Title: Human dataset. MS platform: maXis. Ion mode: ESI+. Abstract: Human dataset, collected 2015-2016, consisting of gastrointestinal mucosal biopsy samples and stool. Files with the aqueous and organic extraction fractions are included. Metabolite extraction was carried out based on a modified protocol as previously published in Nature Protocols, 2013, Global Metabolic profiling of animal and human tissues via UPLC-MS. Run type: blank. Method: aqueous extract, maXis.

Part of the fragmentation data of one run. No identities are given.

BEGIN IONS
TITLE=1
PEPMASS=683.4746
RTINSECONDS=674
117.088 30
133.085 15
139.103 9
155.103 9
159.094 9
165.086 12
171.175 13
177.111 10
177.152 12
201.120 9
215.203 26
233.173 14
255.152 11
272.195 9
282.270 9
337.173 10
345.230 10
359.205 11
391.239 10
461.190 10
487.364 14
503.357 10
538.444 10
547.378 9
549.860 14
581.734 9
681.509 11
683.477 100
END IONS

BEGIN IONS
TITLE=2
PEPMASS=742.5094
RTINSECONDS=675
102.068 5
117.090 9
133.085 9
141.161 11
144.077 6
172.863 7
185.192 6
188.106 6
195.078 6
204.094 5
249.198 6
250.180 8
258.182 6
267.845 6
292.177 6
305.100 6
387.233 8
472.710 7
590.005 6
599.360 6
661.469 6
713.484 7
717.488 6
732.818 6
732.872 7
740.476 7
740.520 9
742.507 100
END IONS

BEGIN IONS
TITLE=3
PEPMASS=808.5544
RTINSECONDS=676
133.084 11
134.088 12
141.162 11
165.105 9
193.129 10
199.198 9
213.206 9
215.172 10
222.103 9
228.168 17
235.173 9
242.193 9
243.122 10
243.177 10
246.066 9
257.222 9
286.690 9
289.711 9
294.210 16
302.212 9
329.175 9
389.196 9
443.304 9
520.713 9
635.942 9
675.271 9
713.957 9
808.552 100
END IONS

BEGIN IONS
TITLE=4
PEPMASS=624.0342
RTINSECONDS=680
477.989 5
540.005 12
622.029 100
END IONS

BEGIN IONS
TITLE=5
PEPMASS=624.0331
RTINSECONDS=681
477.988 5
540.004 13
558.015 4
622.029 100
END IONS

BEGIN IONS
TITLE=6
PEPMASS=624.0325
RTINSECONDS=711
393.969 4
477.988 5
540.005 14
558.015 5
622.029 100
END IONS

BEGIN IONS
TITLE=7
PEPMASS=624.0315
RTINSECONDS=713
477.988 6
540.004 13
558.014 4
622.029 100
END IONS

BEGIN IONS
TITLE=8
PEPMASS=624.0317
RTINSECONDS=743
477.988 5
540.004 11
558.015 4
622.029 100
END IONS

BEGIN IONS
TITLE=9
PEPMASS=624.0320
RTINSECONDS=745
477.987 4
540.004 11
558.013 4
622.029 100
END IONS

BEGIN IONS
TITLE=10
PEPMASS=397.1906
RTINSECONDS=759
97.968 19
113.965 19
114.962 20
115.959 100
117.957 23
125.992 23
127.991 22
133.969 21
138.918 15
157.971 15
186.960 17
229.915 19
243.936 16
244.720 16
247.933 26
267.946 16
272.981 15
289.944 26
309.940 16
312.168 15
316.985 20
331.949 19
352.963 15
353.962 20
355.953 22
391.980 20
393.967 20
394.960 18
END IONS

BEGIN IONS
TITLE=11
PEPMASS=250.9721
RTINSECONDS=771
95.089 11
113.965 8
114.982 11
115.960 100
116.988 14
131.976 9
133.970 37
134.970 8
139.014 11
148.857 12
151.982 10
167.913 9
172.115 11
176.962 9
177.917 9
178.925 8
185.934 10
185.986 10
189.899 9
191.942 9
192.932 9
195.862 11
200.986 8
204.882 10
204.942 9
204.962 8
216.044 10
232.882 9
END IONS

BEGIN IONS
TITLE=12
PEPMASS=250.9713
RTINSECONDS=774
97.968 9
97.991 9
99.985 11
102.952 9
113.961 13
114.961 28
115.960 100
116.959 11
117.958 13
119.081 9
133.968 63
134.005 9
138.897 9
151.924 9
164.934 10
165.900 10
170.964 10
171.930 12
172.861 10
176.999 9
182.906 12
187.921 10
188.972 10
202.084 11
203.937 15
208.942 13
219.055 14
223.892 11
END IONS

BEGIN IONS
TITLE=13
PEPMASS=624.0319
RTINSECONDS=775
477.987 5
540.004 11
558.015 4
622.028 100
END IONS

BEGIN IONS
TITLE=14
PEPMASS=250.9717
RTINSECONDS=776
100.967 7
113.965 26
114.962 16
115.958 100
117.961 12
129.902 7
132.909 8
133.969 15
151.979 7
153.996 9
156.011 9
160.985 6
167.914 11
168.971 9
169.929 7
170.915 7
177.910 8
178.925 9
185.925 14
186.925 8
189.872 7
201.003 7
201.942 6
209.987 7
224.927 9
226.900 10
226.951 6
248.159 9
END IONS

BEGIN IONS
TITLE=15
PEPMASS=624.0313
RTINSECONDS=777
477.988 5
540.004 13
558.015 4
622.029 100
END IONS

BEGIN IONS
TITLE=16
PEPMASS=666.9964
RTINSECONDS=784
393.970 4
540.002 12
558.011 5
622.026 100
623.028 18
END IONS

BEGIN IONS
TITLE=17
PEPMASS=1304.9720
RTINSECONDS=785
195.954 6
239.244 7
497.880 7
563.038 6
582.005 6
602.021 8
622.025 24
622.062 7
629.141 8
631.592 8
681.944 7
683.946 18
684.951 13
685.939 8
686.957 6
689.946 7
701.963 100
702.039 9
702.118 9
702.961 10
703.956 44
704.951 10
711.957 24
815.896 9
878.069 9
1130.728 8
1144.700 7
1304.959 14
END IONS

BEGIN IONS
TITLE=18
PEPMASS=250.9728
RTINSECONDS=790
44.953 10
95.952 10
99.985 8
101.980 9
111.986 12
113.966 22
114.959 8
115.959 100
116.960 10
124.085 8
131.969 8
132.978 12
133.969 45
153.937 10
155.973 11
170.917 9
176.928 8
176.968 9
181.915 10
184.961 9
190.912 12
192.938 8
194.970 9
196.930 12
206.985 10
208.943 8
229.964 10
239.844 10
END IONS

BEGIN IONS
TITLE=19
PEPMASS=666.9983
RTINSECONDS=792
415.973 4
443.742 4
475.999 5
477.988 12
540.006 11
558.010 4
602.014 7
622.028 100
623.034 12
END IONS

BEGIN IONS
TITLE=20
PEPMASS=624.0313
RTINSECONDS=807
477.987 5
540.005 13
558.015 4
622.029 100
END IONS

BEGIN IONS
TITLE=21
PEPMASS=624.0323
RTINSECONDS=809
477.988 5
540.005 12
558.015 4
622.029 100
END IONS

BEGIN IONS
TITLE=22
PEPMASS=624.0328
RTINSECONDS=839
477.988 6
540.005 12
558.015 4
622.029 100
END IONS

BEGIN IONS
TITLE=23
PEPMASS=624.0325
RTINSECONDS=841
477.988 6
540.005 12
622.029 100
END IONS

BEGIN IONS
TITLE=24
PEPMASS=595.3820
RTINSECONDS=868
103.073 10
124.111 10
139.031 10
139.073 11
149.020 11
165.970 10
176.062 12
187.113 11
189.147 11
215.201 10
217.042 11
219.156 11
231.045 10
243.227 11
256.123 10
262.889 10
315.192 10
333.107 10
345.237 10
371.151 10
373.222 10
380.189 10
382.756 17
396.373 12
445.378 12
471.762 10
516.031 10
595.379 100
END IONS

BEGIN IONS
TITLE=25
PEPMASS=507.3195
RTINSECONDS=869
125.057 11
149.970 9
156.075 10
182.060 11
183.008 10
195.064 10
206.042 10
227.052 10
235.983 11
237.023 9
240.228 9
244.906 9
246.103 10
261.115 9
275.941 9
296.755 9
312.329 9
312.940 9
329.148 9
329.321 10
371.152 11
408.235 9
409.324 10
421.209 12
422.899 10
450.241 9
505.331 9
507.319 100
END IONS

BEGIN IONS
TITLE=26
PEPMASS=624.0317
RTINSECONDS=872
475.993 4
477.989 5
540.004 13
558.016 6
622.029 100
END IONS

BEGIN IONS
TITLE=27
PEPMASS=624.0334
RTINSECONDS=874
477.988 6
540.005 15
558.015 6
622.029 100
END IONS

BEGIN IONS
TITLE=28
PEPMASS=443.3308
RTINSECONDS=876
128.991 13
131.001 9
133.929 10
135.929 11
151.012 11
176.966 12
177.005 13
187.070 10
211.063 11
239.060 11
253.993 10
264.881 12
268.289 10
270.027 12
273.113 12
275.130 15
293.230 10
296.291 16
319.126 10
333.201 10
341.188 13
354.264 13
363.702 12
367.709 11
384.212 10
385.182 10
441.201 11
443.332 100
END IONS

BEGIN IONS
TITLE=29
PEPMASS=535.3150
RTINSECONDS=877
122.068 14
127.026 11
133.081 11
138.126 10
153.046 10
155.097 14
183.062 10
211.927 16
212.976 14
238.133 12
238.255 10
246.075 10
252.951 11
275.935 11
296.296 31
297.292 12
300.193 11
312.959 10
318.859 16
339.181 12
341.216 13
343.121 11
350.882 17
368.673 11
457.314 11
480.252 10
533.344 22
535.315 100
END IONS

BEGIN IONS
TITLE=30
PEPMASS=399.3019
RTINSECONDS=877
115.960 54
116.968 17
117.958 38
119.953 16
128.948 15
133.925 11
133.971 25
147.016 12
157.036 11
172.126 11
174.998 13
176.980 10
190.997 14
229.920 13
247.928 23
260.807 10
261.916 11
274.105 10
274.807 11
282.127 11
285.107 15
287.946 15
312.931 10
326.985 12
337.978 11
357.984 11
393.957 18
399.299 100
END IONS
